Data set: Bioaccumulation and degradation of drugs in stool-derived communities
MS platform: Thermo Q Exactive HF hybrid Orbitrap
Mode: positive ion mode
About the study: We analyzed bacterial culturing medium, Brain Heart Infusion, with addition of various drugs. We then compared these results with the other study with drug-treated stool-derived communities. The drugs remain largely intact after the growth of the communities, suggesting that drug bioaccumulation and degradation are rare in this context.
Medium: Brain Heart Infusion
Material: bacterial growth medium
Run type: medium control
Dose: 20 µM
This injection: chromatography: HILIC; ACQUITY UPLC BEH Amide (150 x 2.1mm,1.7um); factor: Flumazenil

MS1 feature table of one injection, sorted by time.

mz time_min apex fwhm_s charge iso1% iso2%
218.152 2.53 5.0e5 4 - - -
449.050 2.53 4.8e5 2 - - -
381.062 2.53 4.7e5 3 - - -
203.077 2.53 4.2e5 2 - - -
165.014 2.53 4.2e5 5 - - -
331.085 2.53 4.1e5 4 - - -
424.217 2.53 4.0e5 4 - - -
416.140 2.53 3.5e5 2 - - -
397.206 2.53 3.4e5 2 - - -
360.152 2.53 3.3e5 2 - - -
565.983 2.53 3.1e5 2 - - -
497.204 2.54 1.5e6 4 1 27 -
369.062 2.54 1.4e6 2 - - -
521.160 2.54 1.1e6 3 1 20 -
345.101 2.54 7.3e5 3 - - -
263.098 2.54 5.7e5 4 - - -
581.938 2.54 5.0e5 2 - - -
513.232 2.54 4.7e5 3 - - -
577.227 2.54 3.5e5 3 - - -
351.997 2.54 3.3e5 2 - - -
70.066 2.54 3.9e6 2 - - -
301.075 2.54 2.6e6 2 - - -
228.022 2.54 2.4e6 2 - - -
445.964 2.54 1.4e6 2 - - -
216.022 2.54 1.1e6 3 - - -
277.113 2.54 1.1e6 3 - - -
513.951 2.54 9.3e5 2 - - -
313.075 2.54 8.4e5 3 - - -
318.202 2.54 7.0e5 4 - - -
363.997 2.54 5.5e5 2 - - -
394.159 2.54 5.2e5 4 - - -
275.061 2.54 5.2e5 3 - - -
519.186 2.54 5.1e5 3 - - -
338.169 2.54 4.8e5 4 - - -
265.060 2.54 3.4e5 2 - - -
304.124 2.54 3.3e5 3 - - -
233.087 2.55 4.1e6 3 1 8 -
146.118 2.55 3.8e6 4 1 9 -
148.035 2.55 3.5e6 3 - - -
377.976 2.55 2.4e6 2 - - -
